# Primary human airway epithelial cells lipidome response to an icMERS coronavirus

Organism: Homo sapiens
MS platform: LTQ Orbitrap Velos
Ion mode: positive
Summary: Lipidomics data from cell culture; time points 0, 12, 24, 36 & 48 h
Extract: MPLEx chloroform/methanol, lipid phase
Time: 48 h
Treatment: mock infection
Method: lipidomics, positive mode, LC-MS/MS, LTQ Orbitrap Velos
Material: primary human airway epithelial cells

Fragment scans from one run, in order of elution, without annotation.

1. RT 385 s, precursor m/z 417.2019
peakList <- data.frame(mz = c(135.0839, 214.0947, 250.0619, 251.1566, 265.1359, 270.3029, 299.1835, 313.2565, 343.1865, 354.9319, 357.0811, 370.2184, 372.2191, 373.1930, 382.2023, 399.3078, 400.2658, 402.2567),
  h = c(12, 14, 12, 17, 54, 17, 12, 21, 37, 16, 34, 17, 16, 14, 20, 100, 68, 15))

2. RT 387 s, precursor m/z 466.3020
peakList <- data.frame(mz = c(292.2587, 364.2447, 365.2749, 379.3287, 381.2258, 392.3479, 393.3558, 403.3062, 406.3607, 407.4462, 408.2921, 419.3717, 421.3623, 430.3711, 431.3413, 447.5430, 448.3609, 449.2960),
  h = c(10, 7, 13, 8, 6, 18, 15, 7, 10, 6, 66, 64, 8, 10, 6, 14, 90, 100))

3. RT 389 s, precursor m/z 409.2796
peakList <- data.frame(mz = c(105.0335, 113.0602, 140.1429, 260.1513, 261.1547, 277.1384, 278.1728, 289.1747, 291.1929, 292.1998, 293.2048, 333.2360, 335.1824, 349.1972, 361.2312, 362.2385, 373.2299, 392.2497),
  h = c(4, 5, 8, 38, 73, 5, 4, 4, 9, 43, 62, 26, 7, 7, 20, 100, 7, 4))

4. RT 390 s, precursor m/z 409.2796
peakList <- data.frame(mz = c(292.2603, 293.2459, 332.3099, 333.2976, 361.3922, 362.3982, 390.7011, 392.3346, 393.2216),
  h = c(18, 27, 3, 8, 4, 2, 2, 100, 3))

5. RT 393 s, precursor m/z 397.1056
peakList <- data.frame(mz = c(184.9983, 265.2266, 267.1652, 275.1917, 277.2453, 279.1882, 309.2773, 320.3026, 323.2122, 336.2494, 337.1901, 338.3537, 339.2182, 351.2893, 361.3272, 378.3177, 379.2510, 380.2938),
  h = c(6, 7, 8, 7, 9, 6, 10, 7, 12, 6, 16, 6, 7, 14, 10, 22, 100, 12))

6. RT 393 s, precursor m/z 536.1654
peakList <- data.frame(mz = c(147.0654, 149.0446, 167.0551, 221.0838, 223.0630, 225.0425, 239.0942, 281.0507, 299.0612, 326.9661, 341.0172, 344.9759, 355.0683, 359.0280, 415.0359, 503.1068),
  h = c(3, 51, 17, 10, 10, 3, 7, 58, 100, 4, 6, 22, 2, 16, 44, 3))

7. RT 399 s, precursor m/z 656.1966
peakList <- data.frame(mz = c(253.1658, 293.2337, 322.1733, 365.2506, 463.4943, 526.3962, 579.7684, 596.2883, 598.4848, 600.4319, 603.3323, 613.2385, 620.3683, 621.3615, 624.5369, 637.4584, 638.4696, 639.3596),
  h = c(11, 9, 8, 7, 8, 17, 10, 20, 15, 8, 10, 8, 18, 100, 9, 12, 72, 94))

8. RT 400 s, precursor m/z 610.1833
peakList <- data.frame(mz = c(149.0444, 167.0549, 221.0837, 225.0424, 239.0942, 266.9980, 281.0502, 285.0088, 299.0608, 344.9756, 355.0690, 400.9835, 415.0351, 418.9940, 489.0538),
  h = c(15, 6, 23, 2, 17, 3, 12, 28, 22, 5, 100, 10, 10, 7, 2))

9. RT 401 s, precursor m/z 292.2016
peakList <- data.frame(mz = c(131.1155, 149.0548, 164.1463, 190.2237, 209.1263, 209.8853, 232.1806, 234.2351, 236.2433, 246.2298, 248.1378, 250.2137, 256.2459, 260.1880, 264.2682, 273.3240, 274.1705, 275.1009),
  h = c(9, 7, 8, 7, 32, 8, 10, 10, 9, 12, 9, 6, 9, 8, 7, 7, 100, 59))

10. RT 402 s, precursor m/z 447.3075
peakList <- data.frame(mz = c(141.1612, 255.0852, 289.1043, 299.2657, 315.1588, 327.2278, 333.1579, 353.1732, 373.2957, 376.3488, 387.2153, 389.1678, 411.3113, 412.3224, 415.2967, 429.2415, 430.3226, 431.1422),
  h = c(8, 9, 25, 7, 8, 9, 24, 6, 11, 8, 20, 100, 9, 9, 12, 68, 22, 67))

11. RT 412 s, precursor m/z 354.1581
peakList <- data.frame(mz = c(164.1583, 203.1301, 222.1663, 234.2300, 271.1233, 280.1631, 293.2543, 294.1873, 295.1871, 296.2691, 308.2430, 309.2413, 318.2988, 319.1607, 322.1715, 335.2642, 336.2376, 337.1990),
  h = c(4, 4, 6, 4, 7, 13, 7, 11, 7, 13, 5, 4, 11, 6, 5, 12, 100, 18))

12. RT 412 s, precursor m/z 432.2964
peakList <- data.frame(mz = c(256.1173, 302.2194, 311.2866, 312.2660, 314.2166, 320.9526, 322.9962, 355.3154, 358.2765, 369.3877, 372.2428, 374.1612, 381.3619, 387.1967, 396.2586, 397.2815, 414.2065, 415.2626),
  h = c(4, 4, 4, 4, 4, 15, 10, 4, 4, 5, 6, 4, 5, 35, 4, 12, 42, 100))

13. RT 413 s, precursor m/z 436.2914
peakList <- data.frame(mz = c(97.1244, 99.0723, 109.0870, 121.0387, 292.2134, 325.0234, 334.2964, 352.2979, 362.3466, 373.2624, 378.3808, 391.3266, 392.2923, 400.3297, 401.3623, 404.2855, 418.3217, 419.2672),
  h = c(4, 8, 4, 5, 6, 4, 3, 4, 5, 17, 13, 5, 5, 4, 7, 6, 100, 27))

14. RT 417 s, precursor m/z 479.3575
peakList <- data.frame(mz = c(292.2483, 347.1648, 391.3140, 392.2727, 403.3384, 405.1819, 418.7621, 419.3739, 421.2609, 433.3682, 443.2642, 444.3916, 447.2651, 460.2154, 461.3028, 462.3164, 470.7252, 479.3601),
  h = c(13, 2, 4, 100, 7, 3, 3, 6, 14, 4, 4, 4, 4, 3, 27, 15, 3, 3))

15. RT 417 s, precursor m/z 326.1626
peakList <- data.frame(mz = c(219.0726, 219.8439, 221.0992, 223.1598, 238.2431, 243.1640, 251.2741, 252.2212, 266.2827, 268.3167, 280.2731, 281.3401, 284.1601, 290.2007, 291.2079, 298.1959, 308.2061, 309.1710),
  h = c(68, 6, 5, 10, 6, 52, 7, 11, 12, 8, 8, 11, 6, 11, 19, 21, 100, 44))

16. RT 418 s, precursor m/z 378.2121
peakList <- data.frame(mz = c(97.0812, 99.0032, 102.0808, 111.1186, 113.0737, 115.0525, 123.1486, 239.2589, 248.1329, 285.2107, 292.1760, 304.2189, 318.2657, 320.2870, 332.2893, 359.3695, 360.2627, 361.2348),
  h = c(8, 12, 94, 8, 9, 13, 7, 13, 13, 6, 81, 13, 6, 8, 8, 7, 100, 48))

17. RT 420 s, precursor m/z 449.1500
peakList <- data.frame(mz = c(91.0532, 102.1276, 106.8955, 109.0762, 115.8438, 119.0487, 155.9002, 260.9912, 337.0230, 344.2328, 352.3083, 372.2264, 386.2399, 391.2711, 393.0855, 449.1471),
  h = c(2, 14, 3, 2, 2, 4, 2, 13, 26, 4, 2, 4, 2, 6, 100, 40))

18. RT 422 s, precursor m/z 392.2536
peakList <- data.frame(mz = c(91.0543, 102.1274, 113.0596, 117.0702, 163.0152, 193.1003, 205.1012, 239.0460, 262.1235, 277.1213, 292.2015, 293.2047, 329.1898, 333.1833, 337.0228, 348.2270, 375.2463, 376.2582),
  h = c(4, 2, 4, 3, 3, 4, 3, 3, 3, 6, 31, 94, 4, 8, 100, 41, 4, 2))

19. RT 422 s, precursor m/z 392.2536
peakList <- data.frame(mz = c(292.2482, 293.2542, 306.2474, 333.2398, 337.0593, 348.2735, 357.3006, 375.3097, 376.3450),
  h = c(30, 100, 3, 18, 14, 13, 2, 12, 18))

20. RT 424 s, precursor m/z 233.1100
peakList <- data.frame(mz = c(111.0316, 119.0926, 123.1442, 135.0927, 145.1313, 147.1232, 157.1905, 159.1663, 161.1445, 173.1500, 175.1356, 177.1146, 187.1169, 189.1344, 191.1991, 205.1178, 215.1306, 215.8334),
  h = c(38, 4, 5, 11, 4, 4, 7, 4, 4, 12, 20, 7, 34, 11, 16, 53, 100, 8))

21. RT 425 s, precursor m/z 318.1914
peakList <- data.frame(mz = c(97.1348, 99.0757, 113.1385, 123.1620, 125.1068, 127.0925, 156.9019, 171.1948, 183.1260, 190.1861, 205.1865, 234.1483, 261.2144, 262.2780, 283.2422, 286.2507, 300.2419, 301.2367),
  h = c(6, 10, 7, 5, 5, 7, 9, 4, 4, 4, 4, 4, 7, 9, 7, 4, 29, 100))

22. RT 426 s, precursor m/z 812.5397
peakList <- data.frame(mz = c(207.9021, 208.7778, 454.3257, 528.3842, 548.4247, 604.6880, 605.6333, 627.5867, 628.4926, 645.6987, 714.6575, 724.9003, 725.5830, 769.4127, 794.4972, 795.6117),
  h = c(88, 2, 2, 2, 2, 2, 95, 74, 2, 6, 46, 4, 100, 2, 4, 2))

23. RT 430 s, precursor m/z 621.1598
peakList <- data.frame(mz = c(148.9772, 193.0273, 577.1971, 603.1765),
  h = c(4, 18, 100, 3))

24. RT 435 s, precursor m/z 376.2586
peakList <- data.frame(mz = c(115.0807, 123.0504, 135.0974, 157.0503, 173.1098, 191.1577, 209.0910, 293.1808, 299.1917, 302.2592, 316.1459, 319.2737, 330.1390, 334.0955, 340.2157, 341.1678, 358.1943, 359.1347),
  h = c(2, 3, 2, 2, 4, 12, 100, 17, 4, 7, 3, 2, 3, 2, 2, 16, 40, 57))

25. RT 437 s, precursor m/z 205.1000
peakList <- data.frame(mz = c(107.1256, 109.1065, 131.0622, 135.1285, 145.0991, 146.0047, 147.1063, 149.0881, 159.2032, 161.1364, 163.1630, 164.0249, 177.0839, 187.0811, 200.9781),
  h = c(5, 16, 4, 14, 8, 2, 15, 38, 6, 12, 33, 3, 34, 100, 4))

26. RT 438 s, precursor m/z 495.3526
peakList <- data.frame(mz = c(274.2366, 363.2865, 365.3190, 372.3552, 375.2934, 408.2353, 409.0605, 421.2862, 435.3890, 437.3323, 439.2023, 448.4323, 449.3318, 450.3022, 451.2860, 459.3029, 477.2523, 478.3852),
  h = c(18, 3, 3, 4, 3, 100, 6, 4, 7, 10, 4, 11, 4, 5, 4, 7, 34, 8))

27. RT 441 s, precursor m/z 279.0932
peakList <- data.frame(mz = c(109.1154, 122.0865, 149.0619, 151.0525, 157.1217, 181.1154, 189.1902, 203.2582, 205.0844, 206.2239, 219.1845, 221.1681, 233.1480, 234.0694, 243.2360, 247.2535, 261.1552, 261.9973),
  h = c(4, 3, 16, 9, 9, 11, 4, 4, 54, 3, 12, 13, 7, 5, 16, 7, 100, 6))

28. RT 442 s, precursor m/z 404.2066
peakList <- data.frame(mz = c(233.1490, 267.2560, 299.1694, 327.1164, 343.2860, 345.1741, 347.2922, 348.3161, 349.1580, 360.2378, 361.2789, 369.2693, 370.2386, 373.1645, 386.3613, 387.2413, 388.1790),
  h = c(3, 2, 2, 48, 3, 20, 6, 2, 2, 10, 2, 4, 5, 3, 2, 36, 100))

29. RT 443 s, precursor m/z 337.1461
peakList <- data.frame(mz = c(91.0542, 105.0333, 105.0697, 109.1013, 123.0802, 231.0800, 259.0748, 279.0930, 279.1902, 291.1174, 309.1277),
  h = c(58, 12, 2, 3, 3, 30, 12, 100, 5, 2, 3))

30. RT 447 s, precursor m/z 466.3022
peakList <- data.frame(mz = c(336.2032, 379.4265, 381.1273, 389.2973, 390.3613, 392.3889, 403.4339, 406.3190, 407.3504, 408.2712, 411.2177, 419.3145, 420.3030, 421.3487, 430.1537, 447.4942, 448.3450, 449.2776),
  h = c(6, 9, 7, 8, 14, 7, 11, 16, 9, 69, 11, 45, 9, 9, 9, 13, 100, 63))

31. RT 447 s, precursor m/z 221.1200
peakList <- data.frame(mz = c(99.0848, 117.0585, 121.0988, 123.1590, 135.0825, 143.0691, 147.1081, 149.0414, 151.1089, 161.1338, 163.1353, 165.0266, 175.1032, 177.1389, 179.0972, 193.0630, 203.0865, 203.9379),
  h = c(17, 8, 3, 5, 7, 5, 3, 100, 6, 6, 15, 13, 11, 10, 16, 23, 97, 6))

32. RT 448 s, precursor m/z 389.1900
peakList <- data.frame(mz = c(105.0862, 106.0623, 107.0858, 119.0728, 127.0415, 128.0464, 129.0039, 145.0931, 264.1401, 265.1983, 266.2090, 267.1922, 271.1756, 281.2032, 282.1327, 283.1307, 333.1888, 371.2893),
  h = c(100, 54, 15, 7, 13, 7, 5, 7, 10, 16, 7, 13, 7, 6, 28, 40, 39, 18))

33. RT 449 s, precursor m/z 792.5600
peakList <- data.frame(mz = c(605.6461, 606.6658, 607.6834, 608.5779, 694.6216, 774.4917),
  h = c(10, 16, 100, 2, 3, 2))

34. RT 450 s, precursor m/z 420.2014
peakList <- data.frame(mz = c(157.1217, 283.1704, 292.2431, 318.2428, 320.2669, 336.2542, 346.3082, 360.2567, 362.2317, 369.2019, 374.3492, 375.3194, 385.3084, 388.3041, 389.2722, 392.2740, 402.2918, 403.2101),
  h = c(8, 19, 52, 13, 14, 10, 8, 9, 9, 8, 22, 7, 13, 17, 16, 7, 89, 100))

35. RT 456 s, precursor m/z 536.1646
peakList <- data.frame(mz = c(147.0656, 149.0445, 167.0550, 221.0838, 223.0630, 225.0425, 239.0943, 281.0504, 283.0302, 299.0610, 326.9647, 341.0166, 344.9756, 359.0275, 415.0355),
  h = c(3, 62, 22, 11, 7, 9, 7, 57, 2, 100, 7, 6, 34, 13, 15))

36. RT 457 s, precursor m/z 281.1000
peakList <- data.frame(mz = c(97.0413, 104.9957, 109.1019, 119.0518, 127.0897, 136.9961, 145.0029, 158.9901, 161.0533, 215.0879, 221.1544, 223.0522, 235.1045, 239.1275, 245.2143, 262.2318, 263.1217, 263.9077),
  h = c(11, 9, 5, 30, 15, 9, 8, 5, 7, 5, 9, 20, 8, 14, 13, 6, 100, 7))

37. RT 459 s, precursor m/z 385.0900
peakList <- data.frame(mz = c(95.1222, 113.1232, 119.0341, 231.1070, 247.2582, 249.1335, 249.9313, 255.2590, 265.1074, 297.2325, 311.2643, 325.3177, 326.2483, 349.3300, 357.2846, 366.3401, 367.2549, 368.2826),
  h = c(4, 4, 9, 5, 4, 100, 4, 5, 26, 3, 5, 6, 5, 5, 4, 6, 80, 9))

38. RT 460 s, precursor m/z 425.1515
peakList <- data.frame(mz = c(210.1260, 216.2054, 221.1613, 267.2059, 289.1584, 295.2255, 322.2390, 323.1820, 324.2101, 326.2661, 337.2956, 365.2512, 367.2910, 379.3005, 389.2856, 406.3573, 407.3170, 408.2797),
  h = c(58, 26, 11, 11, 37, 12, 12, 31, 25, 15, 12, 24, 17, 18, 12, 20, 100, 60))

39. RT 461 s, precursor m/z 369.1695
peakList <- data.frame(mz = c(105.0695, 119.0520, 185.0488, 233.0933, 249.1255, 263.0801, 281.1092, 295.2556, 309.1664, 311.2823, 327.1428, 333.1990, 351.2360),
  h = c(100, 5, 5, 7, 19, 6, 2, 2, 4, 2, 2, 3, 15))

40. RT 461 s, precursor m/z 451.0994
peakList <- data.frame(mz = c(117.0099, 135.0204, 147.0196, 165.0308, 175.0155, 231.0779, 275.0650, 282.1446, 283.1475, 331.1296, 339.0410, 369.1791, 377.0908, 387.1921, 388.2576, 395.1006, 433.1535, 451.0990),
  h = c(3, 3, 3, 9, 4, 3, 4, 12, 12, 55, 3, 3, 18, 9, 11, 14, 12, 100))

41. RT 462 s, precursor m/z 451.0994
peakList <- data.frame(mz = c(331.1890, 349.3358, 363.3477, 366.3108, 367.2599, 374.2732, 375.3235, 387.2101, 388.2715, 391.2604, 392.3605, 393.3537, 395.1498, 405.4252, 406.4659, 432.3029, 433.2670, 434.3191),
  h = c(9, 8, 16, 100, 44, 23, 21, 40, 24, 15, 16, 16, 73, 6, 10, 25, 85, 37))

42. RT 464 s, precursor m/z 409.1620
peakList <- data.frame(mz = c(201.0394, 292.2016, 293.2993, 307.3146, 308.2779, 309.2270, 321.2984, 332.3588, 333.3314, 335.3310, 349.2808, 351.3837, 363.2733, 373.4035, 377.3317, 390.3238, 391.4177, 392.3791),
  h = c(7, 20, 16, 7, 19, 15, 9, 12, 7, 10, 16, 8, 14, 11, 7, 14, 100, 38))

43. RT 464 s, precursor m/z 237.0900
peakList <- data.frame(mz = c(105.0456, 113.1257, 114.0452, 115.1438, 117.0503, 123.1336, 159.1850, 168.0908, 177.2257, 181.1575, 191.1338, 193.1380, 195.2196, 201.2098, 209.1014, 218.2777, 219.1643, 219.8481),
  h = c(29, 13, 10, 6, 26, 6, 10, 6, 11, 5, 95, 24, 5, 9, 69, 5, 100, 8))

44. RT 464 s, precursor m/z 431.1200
peakList <- data.frame(mz = c(193.0493, 194.0524, 195.0547, 342.0671, 343.0711, 360.0789, 361.0813, 385.0911, 386.0947, 387.0971, 404.1057, 405.1079, 431.1234),
  h = c(3, 2, 1, 1, 1, 1, 2, 1, 7, 11, 2, 2, 100))

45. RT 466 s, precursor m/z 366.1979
peakList <- data.frame(mz = c(98.9754, 105.0333, 121.0885, 121.1018, 123.0799, 135.0800, 138.0898, 149.0591, 164.1072, 178.1220, 181.0605, 220.0859, 232.1117, 250.1191, 279.0927, 282.1440, 348.2179, 366.1981),
  h = c(4, 7, 3, 3, 3, 13, 2, 4, 4, 2, 4, 3, 11, 4, 100, 66, 4, 9))

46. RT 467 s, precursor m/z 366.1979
peakList <- data.frame(mz = c(88.1066, 232.0887, 279.0942, 279.6959, 282.1956, 306.1372, 319.1820, 348.2637, 349.3016),
  h = c(11, 3, 100, 10, 9, 2, 2, 15, 4))

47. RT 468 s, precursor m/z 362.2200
peakList <- data.frame(mz = c(97.0721, 99.0361, 101.0581, 111.1249, 113.0884, 115.0756, 123.0275, 141.0822, 157.1295, 181.0928, 215.0785, 279.2211, 292.2308, 295.2701, 326.3788, 327.2328, 344.2066, 345.2035),
  h = c(14, 21, 7, 9, 17, 9, 11, 5, 11, 4, 5, 4, 5, 5, 4, 8, 43, 100))

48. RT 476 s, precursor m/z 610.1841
peakList <- data.frame(mz = c(149.0446, 167.0549, 221.0840, 225.0426, 239.0945, 266.9980, 281.0507, 285.0091, 299.0612, 344.9760, 355.0695, 400.9839, 415.0357, 418.9947, 489.0542),
  h = c(17, 6, 24, 3, 15, 3, 12, 29, 22, 5, 100, 10, 10, 7, 2))

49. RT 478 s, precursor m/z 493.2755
peakList <- data.frame(mz = c(373.2180, 388.2235, 389.3408, 402.3317, 405.3664, 406.3010, 417.2074, 419.3485, 430.2559, 433.1932, 434.2310, 435.2611, 442.4010, 458.3973, 461.2469, 475.2612, 476.2825, 484.8416),
  h = c(3, 100, 4, 4, 8, 24, 5, 5, 4, 10, 5, 15, 5, 4, 5, 41, 18, 4))

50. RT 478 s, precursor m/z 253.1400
peakList <- data.frame(mz = c(105.0334, 121.0283, 133.0647, 135.0802, 147.0802, 149.0595, 151.0752, 161.0959, 164.0831, 165.0908, 166.0624, 167.0703, 177.0909, 191.1065, 219.1376, 235.1316, 235.1687, 253.1429),
  h = c(10, 8, 5, 4, 4, 71, 4, 4, 100, 5, 7, 6, 9, 8, 15, 4, 5, 34))

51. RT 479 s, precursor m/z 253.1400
peakList <- data.frame(mz = c(113.0972, 123.1036, 131.0471, 149.0607, 164.0413, 166.0494, 167.0853, 175.1029, 177.0923, 193.1078, 195.1329, 205.2526, 206.1326, 207.1951, 217.1614, 219.1729, 235.1796, 236.1970),
  h = c(7, 17, 6, 37, 10, 6, 10, 9, 7, 13, 7, 7, 10, 12, 22, 19, 100, 13))

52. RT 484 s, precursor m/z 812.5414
peakList <- data.frame(mz = c(193.1718, 207.9930, 237.0691, 385.1910, 454.3266, 528.5516, 548.4790, 605.6541, 606.6572, 627.6368, 645.7679, 714.7677, 725.5609, 769.2751),
  h = c(8, 89, 12, 3, 3, 4, 2, 88, 4, 72, 7, 38, 100, 5))

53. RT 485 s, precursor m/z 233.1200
peakList <- data.frame(mz = c(111.1283, 119.1113, 123.1398, 135.1257, 137.1179, 145.1024, 149.0629, 159.1970, 163.1417, 173.1074, 175.1096, 177.0921, 187.1663, 189.1568, 191.1003, 204.2259, 205.0941, 215.1342),
  h = c(4, 8, 5, 7, 3, 4, 19, 3, 9, 10, 16, 25, 45, 11, 21, 3, 66, 100))

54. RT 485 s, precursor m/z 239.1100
peakList <- data.frame(mz = c(105.0319, 109.1362, 117.0803, 123.1242, 133.0191, 137.0648, 145.1145, 161.0638, 179.1091, 181.0694, 193.1020, 195.1600, 197.1241, 203.1709, 211.1013, 220.1810, 221.1351, 222.1211),
  h = c(15, 11, 5, 4, 5, 21, 5, 7, 5, 5, 7, 5, 3, 8, 11, 15, 100, 15))

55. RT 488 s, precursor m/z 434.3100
peakList <- data.frame(mz = c(265.2125, 283.1496, 371.3210, 376.3884, 377.4156, 387.3444, 388.2133, 389.2141, 390.1649, 416.3334, 417.2351),
  h = c(2, 3, 4, 33, 3, 3, 36, 100, 3, 16, 11))

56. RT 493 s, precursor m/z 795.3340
peakList <- data.frame(mz = c(329.1888, 398.3544, 409.2517, 451.2917, 465.3026, 483.3093, 485.4309, 491.3553, 513.4078, 567.3976, 591.3508, 665.4783, 675.4312, 693.6464, 701.2719, 735.3840, 759.3678, 777.5212),
  h = c(19, 20, 99, 21, 18, 26, 21, 31, 48, 19, 34, 36, 48, 20, 19, 42, 57, 100))

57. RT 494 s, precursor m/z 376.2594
peakList <- data.frame(mz = c(209.1095, 293.2007, 293.9168, 302.1963, 358.2898),
  h = c(5, 100, 5, 37, 76))

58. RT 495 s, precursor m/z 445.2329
peakList <- data.frame(mz = c(144.0160, 224.1682, 257.0750, 265.0564, 271.1936, 281.1979, 325.0012, 353.1680, 356.8666, 361.4458, 377.3290, 385.0525, 387.4235, 400.1757, 410.2664, 429.1406, 430.0614),
  h = c(12, 12, 10, 5, 6, 7, 10, 20, 9, 9, 29, 20, 9, 3, 4, 100, 4))

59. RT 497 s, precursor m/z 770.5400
peakList <- data.frame(mz = c(291.8087, 310.2774, 335.3347, 409.0540, 516.5410, 563.7261, 653.5061, 672.7122, 709.0446, 710.2426, 711.8022, 726.9430, 727.7708, 735.4855, 740.0846, 752.7272, 753.6115, 770.5320),
  h = c(62, 19, 35, 25, 20, 25, 31, 48, 19, 35, 21, 21, 24, 68, 37, 75, 36, 100))

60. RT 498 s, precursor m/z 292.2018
peakList <- data.frame(mz = c(124.0053, 127.1166, 172.0946, 184.1459, 190.1855, 194.1767, 209.1251, 210.1117, 214.2036, 217.2111, 218.2285, 234.1224, 256.0992, 260.1261, 264.2398, 273.2448, 274.2206, 275.1629),
  h = c(4, 7, 7, 6, 12, 8, 100, 20, 5, 15, 17, 5, 15, 9, 20, 9, 58, 55))

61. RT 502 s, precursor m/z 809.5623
peakList <- data.frame(mz = c(265.1221, 280.0949, 365.2995, 376.6511, 407.2272, 409.1879, 411.2857, 412.1049, 416.3085, 432.3499, 434.3255, 461.3874, 563.3112, 603.7308, 629.4177, 711.5500, 722.2653, 791.4321),
  h = c(16, 16, 17, 33, 17, 16, 24, 29, 60, 21, 100, 19, 17, 21, 23, 24, 37, 36))

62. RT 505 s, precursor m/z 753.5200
peakList <- data.frame(mz = c(275.1743, 294.0880, 312.7929, 376.2588, 377.2621, 378.2647, 432.6754, 456.1884, 562.9976, 585.8058),
  h = c(5, 4, 4, 50, 100, 52, 4, 5, 4, 4))

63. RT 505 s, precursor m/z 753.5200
peakList <- data.frame(mz = c(376.2599, 377.2775, 378.2541),
  h = c(54, 100, 57))

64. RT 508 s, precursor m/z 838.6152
peakList <- data.frame(mz = c(95.0868, 120.9662, 125.8843, 200.1771, 207.9977, 256.2908, 274.9981, 302.1740, 362.8610, 446.7086, 588.8538, 631.5646, 653.5458, 713.3829),
  h = c(4, 10, 3, 3, 100, 2, 3, 8, 3, 3, 3, 24, 15, 3))

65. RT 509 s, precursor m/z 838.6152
peakList <- data.frame(mz = c(207.9899, 404.4876, 463.3572, 560.3730, 631.7486, 652.6062, 653.6099, 671.6909, 740.7688, 751.6113, 752.3990, 767.5875, 778.6936, 787.1489, 795.0685, 804.3663, 807.5898, 821.5287),
  h = c(66, 5, 4, 5, 81, 3, 100, 7, 30, 59, 4, 3, 4, 3, 6, 4, 6, 11))

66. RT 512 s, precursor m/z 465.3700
peakList <- data.frame(mz = c(277.1746, 345.2385, 364.2031, 365.3780, 376.3134, 377.3624, 378.3558, 381.2040, 391.3056, 405.2716, 406.4926, 407.3710, 421.3452, 429.4074, 433.2202, 446.4503, 447.3443, 448.2456),
  h = c(3, 3, 4, 3, 51, 92, 100, 3, 6, 5, 5, 6, 3, 3, 3, 4, 21, 3))

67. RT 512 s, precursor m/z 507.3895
peakList <- data.frame(mz = c(132.0501, 376.3951, 377.3184, 419.2180, 420.3893, 447.3680, 449.2346, 456.3532, 462.9212, 471.3180, 489.3353, 490.3140),
  h = c(100, 10, 2, 2, 3, 3, 3, 3, 2, 3, 14, 10))

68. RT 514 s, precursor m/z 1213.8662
peakList <- data.frame(mz = c(384.1408, 407.9587, 757.6505, 826.7203, 845.6855, 864.9023, 888.4229, 929.4498, 957.9540, 1010.3051, 1097.6726, 1119.6836, 1127.9182, 1139.9674, 1146.2632, 1175.3911, 1196.1057, 1197.3741),
  h = c(13, 8, 9, 5, 10, 16, 21, 7, 10, 11, 13, 6, 7, 5, 5, 6, 100, 69))

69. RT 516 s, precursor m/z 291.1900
peakList <- data.frame(mz = c(149.1410, 163.1930, 169.1053, 179.0491, 189.0946, 209.1135, 218.1263, 230.2770, 231.1240, 233.1902, 235.2191, 245.2314, 247.2677, 249.1958, 255.3032, 263.2997, 273.1842, 274.2031),
  h = c(13, 7, 14, 6, 12, 59, 8, 6, 18, 9, 13, 19, 6, 8, 11, 13, 100, 63))

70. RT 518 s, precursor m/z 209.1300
peakList <- data.frame(mz = c(102.0913, 103.0541, 105.0333, 108.0442, 125.0708, 126.0547, 131.0489, 135.0552, 163.0385, 181.0492, 181.1009, 191.0722, 191.0839, 191.1174, 192.1014, 209.1281),
  h = c(1, 2, 2, 3, 11, 27, 10, 1, 1, 2, 1, 1, 1, 2, 1, 100))

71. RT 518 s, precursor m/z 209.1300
peakList <- data.frame(mz = c(57.0421, 102.9261, 109.1256, 111.0395, 121.0101, 125.0959, 126.1053, 131.0959, 133.1118, 135.1792, 137.1554, 139.1582, 149.1755, 167.1381, 173.1102, 181.2010, 191.1155, 192.2004),
  h = c(39, 4, 4, 4, 5, 31, 58, 4, 2, 14, 3, 6, 17, 14, 12, 18, 100, 4))

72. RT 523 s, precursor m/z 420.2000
peakList <- data.frame(mz = c(117.0702, 123.1169, 144.9171, 156.9513, 163.0748, 180.1011, 188.0196, 220.1326, 235.1454, 245.0907, 246.0986, 248.1470, 308.6638, 326.1754, 334.3228, 336.2276, 376.2579, 402.2741),
  h = c(5, 18, 4, 4, 14, 6, 4, 100, 8, 6, 9, 4, 4, 5, 4, 65, 55, 81))

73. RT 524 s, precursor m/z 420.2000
peakList <- data.frame(mz = c(220.1638, 282.1824, 302.1863, 318.3065, 336.2590, 360.2794, 362.3855, 376.3069, 377.2585, 384.3341, 385.2584, 402.2997, 403.2509),
  h = c(18, 3, 2, 4, 3, 4, 2, 27, 2, 4, 5, 100, 32))

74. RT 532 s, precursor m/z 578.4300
peakList <- data.frame(mz = c(143.0190, 202.2461, 203.1107, 377.3139, 518.3165, 543.3521, 560.4277, 561.2845),
  h = c(24, 4, 100, 6, 3, 3, 11, 12))
